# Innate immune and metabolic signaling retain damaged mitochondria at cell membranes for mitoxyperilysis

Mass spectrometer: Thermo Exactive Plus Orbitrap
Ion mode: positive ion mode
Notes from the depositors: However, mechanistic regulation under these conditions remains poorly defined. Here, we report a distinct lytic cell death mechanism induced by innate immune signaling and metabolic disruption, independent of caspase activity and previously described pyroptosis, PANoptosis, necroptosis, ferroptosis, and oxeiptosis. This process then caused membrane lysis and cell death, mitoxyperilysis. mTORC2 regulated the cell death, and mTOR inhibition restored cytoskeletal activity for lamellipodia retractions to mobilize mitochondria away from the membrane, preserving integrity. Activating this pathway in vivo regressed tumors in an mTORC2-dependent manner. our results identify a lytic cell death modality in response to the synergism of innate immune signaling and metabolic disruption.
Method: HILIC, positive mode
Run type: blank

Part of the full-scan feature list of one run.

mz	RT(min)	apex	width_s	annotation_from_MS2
85.0395	0.12	9.1e6	9
85.0759	0.12	7.7e6	9	C4H9N2+
83.0602	0.12	7.3e6	14	C4H7N2+
101.0708	0.12	6.3e6	9	C4H9N2O+
139.0739	0.12	2.5e6	12
119.0814	0.12	1.8e6	9
84.0555	0.56	2.3e6	10
151.0977	0.68	2.0e6	29	C7H11N4+
167.0925	0.72	3.2e6	10
176.1054	0.72	2.4e6	10
135.0789	0.72	1.8e6	10
84.0554	0.88	2.9e6	10
124.0866	1.04	1.5e8	12
123.0789	1.04	8.4e7	9
82.0524	1.04	5.9e7	9
81.0446	1.04	2.4e7	12
271.2622	1.04	1.6e7	33	C17H35O2+
98.0711	1.04	1.0e7	12	C4H8N3+
163.0976	1.04	9.2e6	12
140.0816	1.04	6.5e6	12	C6H10N3O+
99.0551	1.04	6.0e6	12
60.0445	1.04	5.0e6	12
139.0738	1.04	5.0e6	9
149.0820	1.04	3.9e6	12
107.0602	1.04	3.0e6	9
67.0291	1.04	2.6e6	9
161.0819	1.04	2.5e6	14
122.0712	1.04	2.3e6	14
98.0473	1.04	2.2e6	9
136.0868	1.04	2.2e6	14	C7H10N3+
112.0504	1.04	2.0e6	12
72.0681	1.04	1.9e6	12
125.0837	1.04	1.9e6	12
110.0711	1.04	1.8e6	14
179.0924	1.08	4.2e6	14	C8H11N4O+
167.0924	1.08	4.1e6	14
176.1053	1.08	2.8e6	12
100.0629	1.08	2.8e6	12
135.0789	1.08	2.2e6	12
202.1083	1.08	1.8e6	14
176.1053	1.32	2.7e6	17
135.0788	1.32	2.1e6	17
85.0395	1.72	1.6e7	36
124.0833	1.72	6.6e6	12
84.0554	1.72	4.1e6	7
67.0291	1.72	3.8e6	7
83.0558	1.72	3.7e6	12
98.0473	1.72	2.0e6	17
94.0524	1.72	1.8e6	12
67.0291	1.87	2.6e6	9
124.0866	2.03	1.1e8	12
82.0524	2.03	5.3e7	12
81.0446	2.03	2.7e7	12
271.2623	2.03	1.7e7	14	C17H35O2+
85.0395	2.03	1.2e7	12
98.0711	2.03	8.5e6	12	C4H8N3+
163.0976	2.03	7.7e6	12
99.0551	2.03	6.1e6	12
60.0446	2.03	5.8e6	10
297.2778	2.03	4.7e6	19
179.0924	2.03	4.6e6	12	C8H11N4O+
140.0816	2.03	4.0e6	21	C6H10N3O+
167.0924	2.03	4.0e6	12
149.0819	2.03	3.8e6	12
85.0759	2.03	3.8e6	12
139.0738	2.03	3.3e6	12
97.0759	2.03	2.8e6	12
107.0602	2.03	2.7e6	17
161.0819	2.03	2.7e6	12
67.0291	2.03	2.6e6	17
136.0868	2.03	2.3e6	12	C7H10N3+
126.1023	2.03	2.3e6	12	C6H12N3+
202.1084	2.03	2.2e6	12
122.0712	2.03	2.2e6	12
100.0629	2.03	2.1e6	14
112.0867	2.03	1.9e6	12	C5H10N3+
151.0976	2.03	1.8e6	12
176.1054	2.07	4.4e6	10
135.0789	2.07	2.8e6	10
84.0555	2.07	2.6e6	12
125.0820	2.07	2.0e6	12
312.2889	2.39	1.8e6	26	C19H38NO2+
82.0523	2.71	6.1e7	14
83.0601	2.71	1.0e7	17	C4H7N2+
124.0834	2.71	6.1e6	12
84.0554	2.71	5.5e6	12
149.0819	2.71	5.5e6	9
167.0923	2.71	5.1e6	12
176.1052	2.71	3.9e6	12
67.0291	2.71	3.5e6	35
101.0344	2.71	3.5e6	17
107.0602	2.71	3.2e6	40
97.0759	2.71	3.0e6	40
100.0628	2.71	3.0e6	14
135.0787	2.71	2.9e6	12
110.0711	2.71	2.2e6	47
94.0523	2.71	2.1e6	7
72.0681	2.71	1.8e6	14
123.0789	2.90	8.6e7	21
81.0446	2.90	3.0e7	21
85.0394	2.90	1.7e7	19
98.0711	2.90	9.5e6	19	C4H8N3+
99.0551	2.90	7.2e6	19
100.0629	2.90	2.9e6	19
98.0473	2.90	2.0e6	35
112.0503	2.90	1.9e6	19
309.1112	3.14	1.5e8	16	C19H17O4+
163.0388	3.14	8.4e6	16
354.1689	3.14	3.6e6	21	C21H24NO4+
251.0696	3.14	3.0e6	16
331.0930	3.14	2.4e6	16
124.0868	3.29	1.0e8	9
123.0790	3.29	5.7e7	9
81.0447	3.29	1.8e7	9
163.0977	3.29	8.7e6	9
98.0712	3.29	6.0e6	9	C4H8N3+
99.0552	3.29	4.5e6	9
297.2780	3.29	3.9e6	9
122.0712	3.29	2.4e6	9
124.0867	3.49	1.5e8	10
123.0789	3.49	1.1e8	10
82.0524	3.49	8.1e7	10
271.2624	3.49	2.8e7	10	C17H35O2+
163.0977	3.49	1.4e7	10
85.0395	3.49	1.2e7	10
297.2779	3.49	7.6e6	10
167.0925	3.49	7.4e6	10
179.0925	3.49	5.9e6	10	C8H11N4O+
60.0446	3.49	5.3e6	10
176.1054	3.49	4.4e6	10
67.0291	3.49	3.5e6	7
135.0789	3.49	3.3e6	7
202.1084	3.49	3.2e6	10
137.0946	3.49	2.6e6	10
98.0474	3.49	2.3e6	10
269.2467	3.49	2.0e6	10
166.0973	3.49	1.8e6	22
610.1814	3.53	2.2e6	7
663.4514	3.57	3.2e6	10
112.0868	3.65	2.0e6	12
334.1770	3.73	3.9e7	9
318.1902	3.73	6.1e6	7
113.0596	3.77	5.8e6	7	C6H9O2+
338.2163	3.77	2.7e6	7
713.4192	3.77	2.4e6	17
430.2424	3.81	8.3e7	10	C21H36NO8+
357.2135	3.81	4.3e6	12
324.2007	3.81	2.9e6	10
574.2844	3.81	2.8e6	7
312.3252	3.81	2.2e6	7
323.1268	3.85	9.0e6	9	Pyranocoumarin, C20H18O4 [M+H]+
308.2058	3.85	4.5e6	7	C14H30NO6+
67.0291	3.85	4.3e6	17
94.0525	3.85	2.3e6	14
98.0474	3.85	2.3e6	17
112.0504	3.85	2.0e6	17
124.0867	3.89	1.4e8	12
82.0524	3.89	8.0e7	14
81.0447	3.89	3.2e7	14
149.0820	3.89	5.6e6	14
167.0925	3.89	4.7e6	9
176.1055	3.89	4.0e6	9
294.1902	3.89	3.7e6	9	C13H28NO6+
159.0651	3.89	3.3e6	9
107.0603	3.89	3.1e6	17
161.0820	3.89	2.9e6	12
135.0789	3.89	2.8e6	14
136.0868	3.89	2.6e6	14
125.0821	3.89	2.3e6	9
308.1331	3.89	1.9e6	9
85.0395	3.93	1.6e7	14
100.0630	3.93	2.7e6	17
72.0682	3.93	1.8e6	17
170.1174	3.97	2.5e6	9
114.0549	3.97	2.4e6	7	C5H8NO2+
203.1388	4.01	7.7e6	7
158.1539	4.01	1.9e6	9
247.1535	4.05	1.1e7	9	C12H23O5+
113.0596	4.05	8.9e6	12	C6H9O2+
368.2633	4.05	4.6e6	9	C17H38NO7+
354.2476	4.05	3.3e6	14	C16H36NO7+
264.1799	4.05	1.9e6	12
269.1351	4.05	1.7e6	9
293.1951	4.09	3.9e7	9	C14H29O6+
310.2215	4.09	1.1e7	9	C14H32NO6+
393.2849	4.09	1.0e7	7	C21H37N4O3+
190.0991	4.09	7.6e6	9
315.1769	4.09	4.0e6	9
192.0962	4.09	2.3e6	7
338.2527	4.09	2.0e6	9
117.0909	4.09	1.9e6	12
279.1794	4.12	1.8e7	16	C13H27O6+
101.0596	4.12	9.0e6	14
98.0712	4.12	7.7e6	14	C4H8N3+
235.1534	4.12	6.9e6	9	C11H23O5+
376.2583	4.12	5.7e6	7	C21H34N3O3+
101.0708	4.12	4.9e6	12
85.0759	4.12	4.2e6	16
421.3162	4.12	3.2e6	7
97.0759	4.12	2.7e6	16
101.0345	4.12	2.5e6	16
205.1431	4.12	2.4e6	9
151.0977	4.12	2.2e6	26
112.0868	4.12	2.2e6	12
126.1024	4.12	2.1e6	31
301.1611	4.12	1.8e6	16
124.0867	4.16	1.3e8	16
123.0791	4.16	9.6e7	16
82.0524	4.16	6.9e7	16
81.0447	4.16	3.1e7	16
85.0395	4.16	1.4e7	12
83.0602	4.16	8.8e6	16	C4H7N2+
99.0552	4.16	6.2e6	14
140.0817	4.16	4.7e6	16	C6H10N3O+
149.0820	4.16	4.6e6	9
167.0925	4.16	4.4e6	9
221.1379	4.16	4.0e6	16
139.0739	4.16	3.8e6	12
67.0291	4.16	3.3e6	9
107.0603	4.16	3.0e6	9
176.1054	4.16	2.8e6	9
122.0712	4.16	2.6e6	16
135.0789	4.16	2.5e6	9
98.0474	4.16	2.2e6	12
100.0630	4.16	2.1e6	12
110.0712	4.16	2.0e6	12
220.1458	4.20	1.4e7	24
172.1330	4.24	1.1e7	9	C9H17NO2 [M+H]+
265.1638	4.24	7.3e6	14	C12H25O6+
296.2058	4.24	5.3e6	19	C13H30NO6+
324.2370	4.24	5.2e6	9	C15H34NO6+
282.1903	4.24	2.8e6	12
137.0960	4.28	2.2e6	35	C9H13O+
295.1895	4.28	2.2e6	9
249.1690	4.32	2.3e7	9	C12H25O5+
231.1586	4.32	1.0e7	9	C12H23O4+
271.1508	4.32	8.1e6	9
258.2057	4.32	6.4e6	9	C14H28NO3+
115.0753	4.32	6.3e6	21	C6H11O2+
274.1642	4.32	5.5e6	9	C13H24NO5+
266.1955	4.32	4.6e6	9	C12H28NO5+
187.0963	4.32	4.0e6	9
294.2266	4.32	3.6e6	9
180.1592	4.32	2.2e6	97
207.1224	4.32	2.1e6	9
154.1225	4.36	6.4e6	9
320.2058	4.36	5.2e6	9	C15H30NO6+
112.1120	4.36	2.0e6	9
109.1011	4.40	2.7e6	14
99.0439	4.40	2.0e6	40
191.1276	4.44	1.3e7	10
460.2532	4.44	4.3e6	10
213.1094	4.44	3.2e6	10
310.2215	4.44	3.1e6	10	C14H32NO6+
208.1541	4.44	2.7e6	10
97.0647	4.44	2.3e6	28
269.1377	4.48	2.5e6	9
215.1750	4.52	2.0e6	9
235.1534	4.56	9.0e6	9	C11H23O5+
217.1430	4.56	4.9e6	9	C11H21O4+
257.1351	4.56	3.4e6	9
252.1799	4.56	2.5e6	9
124.0867	4.59	1.1e8	23
185.1281	4.59	1.6e7	12
127.0863	4.59	8.1e6	9
149.0820	4.59	3.4e6	21
187.1437	4.59	3.1e6	9
67.0291	4.59	2.3e6	21
107.0603	4.59	2.2e6	21
97.0759	4.59	2.2e6	9
221.1046	4.63	3.7e7	9
169.0857	4.67	1.7e6	14
309.2262	4.71	4.9e7	9	C15H33O6+
415.2104	4.71	2.7e7	9
432.2370	4.71	1.3e7	9
85.0395	4.71	1.3e7	21
326.2527	4.71	6.3e6	12
331.2081	4.71	5.8e6	9
179.0925	4.71	4.7e6	16	C8H11N4O+
389.2527	4.71	4.5e6	9
583.3756	4.71	3.9e6	9
167.0925	4.71	3.7e6	16
84.0555	4.71	3.5e6	9
176.1055	4.71	3.5e6	9
100.0630	4.71	2.5e6	21
233.1742	4.71	2.2e6	12
135.0789	4.71	2.1e6	16
72.0681	4.71	1.9e6	21
251.1846	4.75	1.4e8	12
273.1665	4.75	2.5e7	14
441.7869	4.75	1.7e7	9
294.8602	4.75	1.2e7	9
117.0909	4.75	8.0e6	12	C6H13O2+
175.1327	4.75	6.5e6	12	C9H19O3+
252.1653	4.75	5.5e6	9
296.2422	4.75	3.1e6	12
503.3239	4.75	2.6e6	12
177.1119	4.75	2.4e6	9
300.1978	4.79	3.5e7	9
201.1231	4.79	1.6e7	9	C9H17N2O3+
599.3889	4.79	1.4e7	9
138.0912	4.79	9.7e6	9
217.1179	4.79	9.7e6	9
153.1147	4.79	3.3e6	9
358.2577	4.79	2.9e6	9
171.1252	4.79	2.6e6	7
111.0677	4.79	2.4e6	9
246.1806	4.79	2.0e6	7
360.2369	4.87	3.5e6	9	C18H34NO6+
316.2108	4.90	2.8e8	9
199.1439	4.90	2.2e7	9	C10H19N2O2+
201.1595	4.90	2.3e6	12
122.0963	4.94	4.8e7	12
154.1225	4.94	7.8e6	14
244.1901	4.94	5.3e6	9	C13H26NO3+
215.1387	4.94	1.7e6	12
243.1698	4.98	5.2e6	9
213.1595	4.98	4.9e6	9	C11H21N2O2+
445.6349	4.98	3.6e6	12
635.3650	4.98	3.1e6	7
97.0647	4.98	2.6e6	9
334.4777	4.98	2.3e6	9
214.1799	4.98	2.2e6	7
334.7286	4.98	2.2e6	9
667.9483	4.98	2.1e6	16
317.1924	5.02	4.1e6	12
324.2006	5.02	3.9e6	9	C14H30NO7+
295.2105	5.06	3.6e7	12	C14H31O6+
161.1170	5.06	5.5e6	14
351.2419	5.06	4.4e6	11
312.2370	5.06	4.3e6	12
526.3603	5.06	3.9e6	14
230.2108	5.06	3.5e6	11
111.1167	5.06	2.4e6	9
219.1586	5.06	1.8e6	14
124.0867	5.10	1.3e8	9
237.1690	5.10	8.2e7	11	C11H25O5+
82.0524	5.10	6.9e7	14
81.0446	5.10	2.6e7	14
85.0395	5.10	1.8e7	16
259.1508	5.10	1.6e7	11
271.2623	5.10	1.5e7	14	C17H35O2+
83.0602	5.10	6.6e6	14	C4H7N2+
149.0819	5.10	6.0e6	11
60.0446	5.10	5.9e6	16
99.0551	5.10	5.6e6	16
67.0291	5.10	4.4e6	9
139.0738	5.10	4.3e6	16
140.0816	5.10	4.2e6	16
107.0602	5.10	4.1e6	9
179.0924	5.10	3.7e6	16
297.2778	5.10	3.7e6	18
101.0708	5.10	3.2e6	14
100.0629	5.10	3.1e6	16
135.0789	5.10	2.8e6	9
101.0344	5.10	2.5e6	18
161.0819	5.10	2.3e6	9
72.0681	5.10	2.3e6	9
98.0473	5.10	2.2e6	16
94.0524	5.10	2.2e6	9
202.1083	5.10	1.8e6	11
68.0495	5.10	1.7e6	9
123.0791	5.14	1.0e8	11
193.1431	5.14	9.6e7	9	C9H21O4+
316.2106	5.14	8.8e7	9	C16H30NO5+
187.1438	5.14	6.3e7	9	C9H19N2O2+
215.1249	5.14	2.7e7	9
117.0908	5.14	2.1e7	9
210.1696	5.14	8.8e6	9
98.0711	5.14	6.6e6	14	C4H8N3+
163.0976	5.14	6.5e6	18
167.0925	5.14	5.5e6	9
136.1119	5.14	5.5e6	7
175.1326	5.14	4.4e6	7	C9H19O3+
176.1054	5.14	4.1e6	14
238.2006	5.14	2.6e6	7
172.1329	5.14	2.3e6	9
223.1535	5.17	5.8e7	7
281.1950	5.17	3.3e7	9	C13H29O6+
179.1276	5.17	2.9e7	7
103.0752	5.17	1.1e7	14	C5H11O2+
97.0647	5.17	8.9e6	9
141.0908	5.17	6.4e6	9
267.1795	5.17	5.7e6	7
121.1011	5.17	5.2e6	9
139.1116	5.17	4.4e6	9
169.0857	5.17	4.3e6	9
101.0596	5.17	4.3e6	9
111.0803	5.17	4.2e6	9
133.0644	5.17	4.2e6	7
95.0854	5.17	3.8e6	9
181.1221	5.17	3.5e6	9
102.0548	5.17	3.4e6	9
99.0803	5.17	3.3e6	9
131.0702	5.17	3.2e6	7
169.1333	5.17	3.1e6	9
99.0439	5.17	2.9e6	9
125.0959	5.17	2.6e6	9
336.2004	5.17	2.6e6	16
382.2423	5.17	2.4e6	7
